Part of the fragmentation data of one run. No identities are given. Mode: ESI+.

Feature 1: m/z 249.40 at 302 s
masses = [231.22, 203.07, 212.96, 232.95, 205.13, 229.09, 232.14, 207.14, 230.23, 240.42, 233.86, 247.84, 219.13, 201.02, 245.14, 220.82, 225.02, 204.05, 249.06, 238.01, 207.84, 210.94, 220.14, 236.07]
heights = [999, 358, 263, 260, 254, 156, 151, 146, 144, 120, 116, 68, 60, 54, 50, 48, 43, 42, 41, 32, 29, 26, 25, 22]

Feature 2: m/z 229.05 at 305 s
masses = [208.98, 211.06, 212.04, 229.16, 212.99, 226.90, 214.02, 200.93, 222.24, 204.84, 203.00, 218.96]
heights = [999, 714, 267, 263, 253, 186, 145, 54, 41, 41, 27, 26]

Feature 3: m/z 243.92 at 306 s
masses = [244.00, 223.99, 201.06, 226.11, 224.97, 229.27, 220.92, 226.99, 202.07, 202.94, 228.03, 200.10, 241.11, 214.22, 241.97, 211.14, 206.02, 214.74, 223.12, 232.82, 207.63, 240.14, 203.84, 234.02, 209.10]
heights = [999, 767, 663, 591, 582, 324, 239, 220, 209, 204, 200, 177, 107, 102, 77, 76, 58, 56, 49, 44, 34, 30, 20, 17, 16]

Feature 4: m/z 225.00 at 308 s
masses = [205.03, 206.09, 207.11, 208.12, 215.13, 208.83, 210.99, 213.82, 205.43, 209.20, 202.92]
heights = [999, 759, 364, 228, 213, 178, 129, 91, 80, 56, 41]

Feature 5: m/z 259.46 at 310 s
masses = [239.14, 241.12, 238.10, 240.03, 231.31, 257.01, 203.03, 227.98, 229.89, 213.08, 243.33, 218.12, 229.02, 220.92, 223.98, 247.52, 252.52, 210.92, 212.02]
heights = [999, 475, 214, 184, 145, 138, 119, 114, 74, 74, 55, 50, 49, 30, 25, 25, 23, 23, 22]

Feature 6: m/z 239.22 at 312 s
masses = [221.08, 209.07, 219.11, 203.02, 220.13, 227.57, 222.05, 201.12, 219.39, 204.05, 227.04, 211.03, 212.02, 226.03, 225.36, 237.30, 229.40, 239.03, 224.12, 202.14]
heights = [999, 488, 400, 210, 191, 107, 90, 82, 69, 59, 55, 52, 50, 41, 39, 36, 34, 31, 22, 22]

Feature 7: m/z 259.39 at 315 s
masses = [239.08, 241.14, 231.14, 240.04, 221.92, 237.24, 221.15, 224.82, 204.92, 212.96, 228.08, 240.31, 200.85, 203.11, 229.99, 245.12, 217.22, 247.02, 208.72, 215.74, 259.65, 232.04]
heights = [999, 997, 614, 393, 185, 184, 172, 161, 155, 125, 100, 91, 86, 85, 76, 69, 68, 66, 57, 30, 29, 27]

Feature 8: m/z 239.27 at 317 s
masses = [221.07, 209.07, 203.04, 219.21, 222.04, 201.12, 207.04, 203.53, 204.05, 205.04, 225.92, 223.77, 237.03]
heights = [999, 375, 362, 226, 111, 62, 62, 58, 52, 33, 32, 25, 25]

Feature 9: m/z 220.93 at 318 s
masses = [203.03, 201.01, 204.00, 220.56, 200.04, 219.03, 208.82, 201.97]
heights = [999, 188, 116, 102, 55, 34, 28, 27]

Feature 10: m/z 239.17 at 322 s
masses = [221.08, 209.05, 219.05, 201.02, 209.97, 220.10, 203.05, 222.03, 234.93, 224.85, 226.02, 236.91, 204.12, 211.21]
heights = [999, 508, 344, 155, 150, 145, 130, 109, 91, 69, 44, 40, 25, 22]

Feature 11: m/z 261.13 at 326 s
masses = [243.06, 243.60, 241.10, 205.06, 244.09, 204.11, 244.97, 247.44, 202.99, 217.08, 247.98, 242.12, 258.82, 216.14, 253.83, 249.96, 239.00, 206.93, 229.84, 201.20]
heights = [999, 497, 483, 474, 376, 220, 216, 215, 195, 176, 137, 107, 97, 93, 88, 61, 57, 45, 45, 37]

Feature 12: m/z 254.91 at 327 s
masses = [235.15, 237.06, 206.98, 236.01, 242.08, 216.85, 244.36, 211.11, 239.95, 252.65, 221.07, 226.05, 242.82, 239.22, 233.77, 210.05, 213.15, 217.14, 218.85, 208.02, 253.07, 221.77, 209.18, 238.14, 227.14, 211.85, 241.00]
heights = [999, 613, 205, 197, 194, 191, 174, 171, 150, 147, 132, 98, 90, 84, 74, 71, 70, 60, 43, 39, 39, 37, 35, 31, 26, 22, 20]

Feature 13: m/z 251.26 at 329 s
masses = [231.11, 233.06, 215.14, 232.06, 213.04, 203.15, 247.13, 205.09, 234.14, 203.96, 237.11, 214.03, 236.17, 216.01, 251.23, 248.82, 240.07, 241.03, 219.05, 216.30]
heights = [999, 855, 718, 350, 203, 201, 172, 153, 107, 57, 55, 52, 52, 51, 50, 41, 32, 28, 24, 23]

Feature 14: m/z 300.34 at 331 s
masses = [282.08, 240.09, 254.09, 283.12, 252.85, 257.10, 270.05, 203.32, 288.13, 287.17, 280.83, 255.13, 261.43, 211.18, 265.92, 212.15, 244.15, 277.55, 274.52, 225.05, 278.82, 271.04, 278.07, 236.34, 232.12, 280.21, 247.94, 216.04, 208.00, 246.20, 289.53, 266.97, 300.30, 256.10, 294.60]
heights = [999, 674, 632, 570, 333, 311, 202, 189, 183, 150, 146, 117, 109, 106, 103, 92, 84, 80, 77, 75, 71, 69, 64, 60, 60, 55, 43, 42, 36, 36, 35, 31, 22, 21, 21]

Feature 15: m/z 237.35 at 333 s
masses = [219.03, 209.11, 217.07, 219.98, 226.09, 224.01, 207.06, 218.06, 201.04, 226.95, 203.13, 236.95, 208.37, 209.97, 222.03, 221.22, 200.04, 202.22, 205.82, 205.00]
heights = [999, 893, 645, 436, 416, 253, 197, 194, 159, 113, 103, 88, 87, 68, 63, 39, 39, 31, 28, 22]

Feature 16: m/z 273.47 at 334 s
masses = [260.97, 255.06, 254.08, 215.11, 229.07, 226.92, 217.06, 228.25, 252.98, 239.19, 240.09, 256.13, 211.16, 260.00, 268.84, 213.20, 207.85, 230.05, 257.95, 253.43, 233.00, 271.43, 258.47, 240.80, 247.10, 219.80, 256.95, 271.89, 206.90, 245.00]
heights = [999, 958, 923, 570, 357, 293, 279, 270, 258, 179, 177, 143, 139, 119, 115, 110, 104, 97, 95, 91, 64, 52, 52, 49, 42, 40, 38, 38, 26, 26]

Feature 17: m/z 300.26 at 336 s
masses = [282.02, 254.03, 280.12, 240.35, 275.97, 283.26, 280.87, 256.93, 259.82, 298.03, 249.42, 255.99, 263.12, 204.10, 284.16, 276.45, 243.04, 249.97, 264.05, 284.93, 295.01, 214.04, 242.02, 207.22, 269.14, 204.66, 201.05, 272.05, 299.87, 203.15]
heights = [999, 587, 461, 306, 290, 265, 200, 152, 147, 134, 124, 116, 96, 78, 74, 58, 54, 54, 54, 50, 49, 48, 39, 38, 36, 35, 33, 33, 29, 22]

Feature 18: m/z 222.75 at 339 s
masses = [203.04, 205.05, 204.08, 210.88, 201.72, 208.92, 212.02]
heights = [999, 613, 278, 69, 57, 55, 32]

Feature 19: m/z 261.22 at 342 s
masses = [243.13, 241.27, 243.99, 213.82, 260.87, 233.04, 215.07, 230.53, 244.36, 216.27, 246.09, 225.92, 259.10, 204.95, 228.92, 223.10, 213.04, 231.07, 221.94, 217.88, 206.10, 217.05, 225.10, 201.04, 219.15, 256.30]
heights = [999, 834, 558, 454, 444, 431, 272, 265, 253, 211, 166, 151, 148, 146, 142, 132, 77, 74, 50, 48, 44, 41, 36, 30, 27, 25]

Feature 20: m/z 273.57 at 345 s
masses = [257.12, 254.05, 253.15, 255.06, 256.24, 272.03, 203.03, 258.10, 273.77, 228.92, 245.02, 261.92, 261.11, 271.13, 270.53, 236.16, 212.32, 257.34, 232.08, 230.23, 258.45, 251.94, 213.22, 217.13, 215.02, 240.33, 239.10, 249.02, 200.09, 230.95, 247.10, 258.99]
heights = [999, 967, 762, 667, 624, 424, 347, 344, 303, 295, 247, 245, 228, 225, 221, 196, 196, 189, 164, 161, 145, 141, 108, 107, 103, 102, 88, 83, 54, 52, 43, 43]

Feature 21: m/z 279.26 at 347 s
masses = [218.98, 200.97, 259.19, 261.25, 243.08, 261.80, 260.04, 221.00, 201.95, 256.77, 220.04, 266.52, 268.04, 244.17, 242.28]
heights = [999, 402, 207, 169, 59, 54, 52, 51, 48, 45, 42, 31, 29, 25, 21]

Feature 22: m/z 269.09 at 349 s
masses = [237.08, 251.16, 252.92, 249.17, 237.89, 231.13, 209.09, 254.06, 208.13, 210.13, 250.00, 233.13, 211.84, 257.16, 227.92, 257.86, 223.03, 224.94, 211.04, 221.12, 201.12, 212.95]
heights = [999, 344, 251, 231, 198, 158, 124, 119, 116, 87, 67, 46, 45, 34, 33, 30, 28, 28, 24, 23, 23, 22]

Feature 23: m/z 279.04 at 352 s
masses = [219.02, 259.15, 261.12, 201.00, 221.05, 276.86, 231.05, 241.05, 201.94, 217.11, 260.11, 266.95, 204.98, 235.09, 256.91, 219.98, 279.10, 274.09, 223.16, 201.36, 236.67, 263.96, 248.94, 239.22, 208.06]
heights = [999, 444, 297, 224, 219, 163, 152, 106, 97, 81, 63, 60, 49, 49, 46, 44, 43, 40, 35, 32, 30, 30, 27, 22, 21]

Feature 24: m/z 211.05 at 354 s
masses = [201.00, 201.92, 208.75]
heights = [999, 211, 107]

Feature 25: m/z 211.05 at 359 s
masses = [200.93, 200.04, 201.80]
heights = [999, 329, 43]

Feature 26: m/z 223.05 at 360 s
masses = [203.09, 205.12, 203.95, 220.76, 207.02, 213.11, 208.76, 200.97, 205.92]
heights = [999, 634, 272, 124, 102, 70, 65, 38, 20]

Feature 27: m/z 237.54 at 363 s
masses = [209.08, 219.08, 220.99, 217.10, 220.09, 214.98, 201.10, 231.36, 213.86, 230.62, 221.92, 217.50, 219.32, 226.02]
heights = [999, 542, 435, 370, 295, 194, 73, 61, 55, 52, 40, 37, 35, 34]

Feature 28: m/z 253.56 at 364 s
masses = [235.05, 207.11, 240.38, 224.07, 217.56, 237.11, 238.02, 221.00, 217.08, 209.12, 239.36, 204.16, 211.82, 251.14, 242.02, 232.85, 236.01, 230.94, 251.94, 241.02, 211.02, 243.97, 206.05]
heights = [999, 427, 307, 255, 247, 225, 197, 169, 140, 94, 84, 55, 53, 41, 39, 37, 34, 32, 31, 29, 28, 23, 22]

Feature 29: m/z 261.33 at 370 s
masses = [243.16, 241.03, 213.05, 244.24, 229.02, 202.93, 231.01, 200.89, 218.06, 249.84, 259.12, 241.55, 232.09, 215.03, 204.92, 216.04, 219.01, 213.95, 248.13, 200.09, 222.86, 251.00, 236.90]
heights = [999, 519, 471, 458, 451, 402, 368, 259, 238, 234, 200, 152, 134, 105, 102, 92, 90, 90, 75, 47, 41, 38, 27]

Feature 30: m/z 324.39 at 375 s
masses = [236.92, 225.17, 305.17, 262.73, 228.86, 306.03, 279.01, 293.16, 307.04, 311.97, 269.27, 221.04, 313.14, 278.12, 263.94, 208.93, 297.05, 243.00, 235.10, 270.04, 291.20, 258.40, 311.00, 313.80]
heights = [999, 805, 800, 785, 630, 583, 549, 485, 447, 225, 138, 134, 129, 104, 70, 65, 64, 64, 59, 52, 50, 47, 37, 30]

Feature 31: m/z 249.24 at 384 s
masses = [231.09, 213.18, 228.92, 247.01, 233.84, 248.96, 234.96, 236.86, 222.90, 236.01, 203.17, 227.92, 232.17, 226.95, 246.12, 205.04, 201.82, 229.21, 229.90, 221.94, 200.97, 220.95, 238.82]
heights = [999, 277, 209, 153, 106, 69, 63, 61, 61, 56, 47, 38, 37, 36, 35, 35, 34, 32, 27, 25, 25, 24, 22]

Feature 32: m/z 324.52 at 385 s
masses = [308.16, 292.89, 307.44, 264.83, 291.03, 305.23, 209.00, 281.13, 312.13, 249.34, 247.22, 279.13, 313.27, 269.22, 237.14, 266.02, 306.14, 304.02, 230.95, 290.13, 218.94, 309.25, 309.95, 275.15, 321.55]
heights = [999, 721, 433, 398, 390, 305, 260, 251, 250, 234, 210, 203, 135, 121, 120, 104, 81, 78, 69, 58, 44, 44, 34, 32, 24]

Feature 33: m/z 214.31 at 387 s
masses = [200.99, 202.99, 203.77, 201.78]
heights = [999, 796, 295, 130]

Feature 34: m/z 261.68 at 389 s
masses = [243.07, 245.09, 240.98, 217.98, 225.11, 259.49, 218.94, 242.17, 250.44, 257.79, 204.72, 237.57, 244.04, 221.32, 239.42, 215.15, 202.62, 200.14, 230.74, 230.14, 235.04, 201.10, 216.80, 258.50]
heights = [999, 605, 589, 479, 362, 299, 263, 248, 233, 229, 218, 192, 190, 165, 157, 155, 145, 134, 120, 70, 62, 55, 47, 41]

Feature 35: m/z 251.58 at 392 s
masses = [233.08, 215.05, 234.15, 220.12, 239.86, 235.16, 230.95, 237.95, 232.25, 223.60, 208.96, 224.01, 249.22, 233.41, 224.96, 230.13, 207.17, 236.93, 200.11, 226.77, 217.37, 208.35, 222.94, 242.74, 240.80, 222.04, 219.04, 205.15]
heights = [999, 589, 540, 399, 342, 294, 283, 254, 250, 238, 142, 139, 138, 123, 120, 106, 105, 97, 93, 48, 48, 44, 42, 42, 39, 37, 30, 25]

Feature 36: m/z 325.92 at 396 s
masses = [308.12, 307.20, 309.11, 280.16, 269.04, 310.13, 237.15, 278.40, 293.13]
heights = [999, 492, 119, 50, 38, 31, 30, 28, 27]

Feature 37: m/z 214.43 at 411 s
masses = [203.01, 202.27, 214.35]
heights = [999, 979, 108]

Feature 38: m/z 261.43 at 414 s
masses = [241.12, 245.88, 215.07, 213.17, 259.68, 245.03, 243.03, 249.88, 249.04, 216.00, 246.90, 231.22, 261.18, 217.07, 227.28, 241.81, 250.95, 242.29, 229.19, 243.61, 226.10, 205.84, 217.80, 230.70]
heights = [999, 880, 695, 684, 546, 514, 495, 465, 456, 239, 197, 145, 128, 107, 103, 98, 88, 73, 64, 45, 43, 43, 34, 28]

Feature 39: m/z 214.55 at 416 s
masses = [203.12, 200.09, 204.14, 201.12, 213.00, 205.80, 204.82]
heights = [999, 653, 482, 280, 111, 94, 92]

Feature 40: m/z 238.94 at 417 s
masses = [209.04, 221.07, 219.11, 228.93, 201.12, 220.12, 225.98, 222.96, 219.37, 202.69, 221.81, 216.05, 228.28, 224.17, 210.20, 237.26, 214.94, 236.02, 224.95]
heights = [999, 625, 530, 218, 169, 152, 149, 128, 112, 104, 91, 74, 65, 43, 30, 28, 27, 25, 23]

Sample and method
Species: Glutamicibacter arilaitensis
MS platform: impact
Sample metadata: treatment: desferrioxamine B; medium: 10% liquid cheese curd medium; strain: JB182; setting: large scale culture
Data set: fractionated extractions JB182 qTOF Fractions D E F
MassIVE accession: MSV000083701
